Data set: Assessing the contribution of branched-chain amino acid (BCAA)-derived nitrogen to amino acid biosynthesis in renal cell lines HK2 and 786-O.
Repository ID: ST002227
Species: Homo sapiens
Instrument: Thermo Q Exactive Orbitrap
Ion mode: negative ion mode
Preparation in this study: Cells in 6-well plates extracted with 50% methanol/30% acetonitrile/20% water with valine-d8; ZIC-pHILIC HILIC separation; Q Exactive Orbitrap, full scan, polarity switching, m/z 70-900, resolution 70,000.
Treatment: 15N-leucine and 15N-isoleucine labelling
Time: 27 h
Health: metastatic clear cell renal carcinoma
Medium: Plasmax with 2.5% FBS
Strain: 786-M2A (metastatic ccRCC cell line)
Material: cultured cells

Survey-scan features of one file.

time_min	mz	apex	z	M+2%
6.62	128.892	6.7e5	1	102
6.62	234.930	4.5e5	-	-
6.62	210.841	2.4e5	-	-
6.62	356.914	2.2e5	1	44
6.62	132.946	1.9e5	-	-
6.62	236.927	1.7e5	-	-
6.62	208.845	1.5e5	-	-
6.62	316.901	1.4e5	-	-
6.62	154.880	1.4e5	-	-
6.62	212.839	1.4e5	-	-
6.62	174.954	1.4e5	-	-
6.62	233.933	1.2e5	-	-
6.62	474.841	8.8e4	-	-
6.62	262.783	8.3e4	-	-
6.62	484.878	8.3e4	1	-
6.62	134.943	8.0e4	-	-
6.62	202.828	7.5e4	-	-
6.62	284.774	6.9e4	-	-
6.62	433.895	6.9e4	-	-
6.62	134.883	6.4e4	-	-
6.62	510.874	5.6e4	-	-
6.64	311.911	7.1e5	-	-
6.64	146.866	4.4e5	-	-
6.64	253.941	2.4e5	1	-
6.64	315.904	2.0e5	-	-
6.64	148.863	1.4e5	-	-
6.64	483.881	8.3e4	-	-
6.64	304.015	6.7e4	-	-
6.64	286.771	6.4e4	-	-
6.64	301.931	5.4e4	-	-
6.64	92.925	5.3e4	-	-
6.66	91.022	8.1e5	-	-
6.66	254.938	4.9e5	-	-
6.66	144.869	4.7e5	-	-
6.66	251.944	3.1e5	-	-
6.66	199.953	2.0e5	-	-
6.66	302.927	9.5e4	-	-
6.66	204.825	5.9e4	-	-
6.66	260.786	5.4e4	-	-
6.68	96.977	1.0e5	-	-
6.68	212.882	5.3e4	-	-
6.70	313.907	6.9e5	-	-
6.70	235.930	9.7e4	-	-
6.70	96.960	9.2e4	-	-
6.70	278.937	7.3e4	-	-
6.70	255.937	6.5e4	-	-
6.72	370.867	8.9e4	-	-
6.75	87.045	6.5e5	-	-
6.75	334.911	1.2e5	-	-
6.75	277.930	1.2e5	-	-
6.75	96.966	1.2e5	-	-
6.75	178.054	1.0e5	-	-
6.77	114.056	7.9e5	-	-
6.77	275.934	2.1e5	-	-
6.77	76.970	1.1e5	-	-
6.79	197.957	4.1e5	-	-
6.79	117.019	2.7e5	-	-
6.79	97.973	2.2e5	-	-
6.79	406.901	1.9e5	-	-
6.79	278.928	8.9e4	-	-
6.79	115.053	6.3e4	-	-
6.81	276.931	7.6e5	-	-
6.81	329.922	7.6e5	-	-
6.81	257.924	2.8e5	-	-
6.81	259.920	2.0e5	1	-
6.81	96.960	1.2e5	-	-
6.81	200.950	1.2e5	-	-
6.81	216.964	1.0e5	-	-
6.81	205.052	5.8e4	-	-
6.83	91.022	6.5e5	-	-
6.83	132.886	1.8e5	-	-
6.85	87.045	6.0e5	-	-
6.85	89.024	4.4e5	-	-
6.87	258.920	9.0e5	-	-
6.87	407.900	5.4e4	-	-
6.90	125.900	6.0e4	-	-
6.92	110.899	9.8e4	-	-
6.94	260.917	1.1e5	-	-
6.94	284.032	6.6e4	-	-
6.94	284.029	6.5e4	-	-
6.96	111.020	8.6e5	-	-
6.96	150.889	1.7e5	-	-
6.96	87.972	8.0e4	-	-
6.96	248.979	6.3e4	-	-
6.98	117.019	6.0e5	-	-
6.98	132.886	1.7e5	-	-
6.98	346.890	1.7e5	-	-
6.98	152.886	5.5e4	-	-
7.00	129.055	2.5e5	-	-
7.00	142.972	1.5e5	-	-
7.00	96.960	1.2e5	-	-
7.00	89.969	6.7e4	-	-
7.00	144.969	6.3e4	-	-
7.00	301.982	6.2e4	-	-
7.00	286.879	5.7e4	-	-
7.02	112.985	3.3e5	-	-
7.02	87.008	2.9e5	-	-
7.02	140.975	1.7e5	-	-
7.02	195.975	1.4e5	-	-
7.02	126.903	1.2e5	-	-
7.02	193.978	1.1e5	-	-
7.02	197.972	7.9e4	-	-
7.02	328.924	6.7e4	-	-
7.04	118.899	8.7e4	-	-
7.06	132.886	1.9e5	-	-
7.06	130.050	1.8e5	-	-
7.06	108.902	1.2e5	-	-
7.06	145.050	1.2e5	-	-
7.06	348.887	7.4e4	-	-
7.06	156.043	6.6e4	-	-
7.06	105.019	6.5e4	-	-
7.06	144.991	6.2e4	-	-
7.06	111.015	5.2e4	-	-
7.09	128.892	3.7e5	-	-
7.09	183.081	2.9e5	-	-
7.09	282.033	2.7e5	-	-
7.09	88.004	2.5e5	-	-
7.09	99.925	2.0e5	-	-
7.09	142.050	1.6e5	-	-
7.09	204.040	8.4e4	-	-
7.09	112.999	7.9e4	-	-
7.09	168.077	7.2e4	-	-
7.09	119.035	6.0e4	-	-
7.09	285.026	5.1e4	-	-
7.11	117.019	7.6e5	1	-
7.11	216.042	4.0e5	-	-
7.11	254.032	3.0e5	-	-
7.11	232.050	2.8e5	-	-
7.11	116.035	2.1e5	-	-
7.11	234.047	1.8e5	-	-
7.11	487.012	1.8e5	1	-
7.11	371.946	1.7e5	-	-
7.11	98.974	1.5e5	-	-
7.11	376.117	1.5e5	-	-
7.11	292.890	1.4e5	-	-
7.11	218.039	1.4e5	-	-
7.11	393.155	1.1e5	-	-
7.11	373.943	1.1e5	-	-
7.11	102.019	1.1e5	-	-
7.11	128.900	9.3e4	-	-
7.11	365.046	9.3e4	-	-
7.11	395.152	6.7e4	-	-
7.11	189.095	6.6e4	-	-
7.11	357.179	6.3e4	-	-
7.11	377.147	6.2e4	-	-
7.11	99.008	5.8e4	-	-
7.11	134.943	5.6e4	-	-
7.13	319.005	7.9e5	1	35
7.13	469.001	6.7e5	1	-
7.13	361.006	5.6e5	1	-
7.13	392.022	4.2e5	-	-
7.13	268.901	3.7e5	-	-
7.13	390.028	3.6e5	-	-
7.13	245.042	3.2e5	-	-
7.13	313.048	3.0e5	-	-
7.13	269.058	3.0e5	-	-
7.13	256.029	2.6e5	-	-
7.13	310.901	2.5e5	1	-
7.13	366.885	2.4e5	-	-
7.13	131.034	2.0e5	-	-
7.13	238.024	1.8e5	-	-
7.13	318.009	1.7e5	-	-
7.13	193.013	1.7e5	-	-
7.13	429.905	1.6e5	-	-
7.13	369.949	1.6e5	-	-
7.13	468.005	1.3e5	-	-
7.13	546.978	1.2e5	-	-
7.13	114.030	1.1e5	-	-
7.13	365.887	8.7e4	-	-
7.13	270.055	8.5e4	-	-
7.13	144.066	7.3e4	-	-
7.13	268.061	7.2e4	-	-
7.13	119.946	6.8e4	-	-
7.13	261.054	6.8e4	-	-
7.13	438.983	6.5e4	-	-
7.13	177.033	6.4e4	-	-
7.13	427.908	5.8e4	-	-
7.15	244.058	6.8e5	-	-
7.15	273.100	5.2e5	-	-
7.15	212.928	4.8e5	-	-
7.15	345.010	2.7e5	-	-
7.15	575.110	2.5e5	1	-
7.15	270.898	2.1e5	-	-
7.15	290.905	1.9e5	-	-
7.15	360.010	1.3e5	-	-
7.15	347.007	1.2e5	-	-
7.15	242.103	1.1e5	-	-
7.15	139.984	1.1e5	-	-
7.15	247.039	1.1e5	-	-
7.17	100.985	4.0e5	-	-
7.17	329.152	3.1e5	1	34
7.17	256.058	1.5e5	-	-
7.17	269.900	9.8e4	-	-
7.17	163.024	9.7e4	-	-
7.17	290.059	9.1e4	-	-
7.17	191.019	8.5e4	-	-
7.17	431.901	6.8e4	-	-
7.17	132.030	5.6e4	-	-
7.19	179.055	3.6e5	-	-
7.19	162.040	2.4e5	-	-
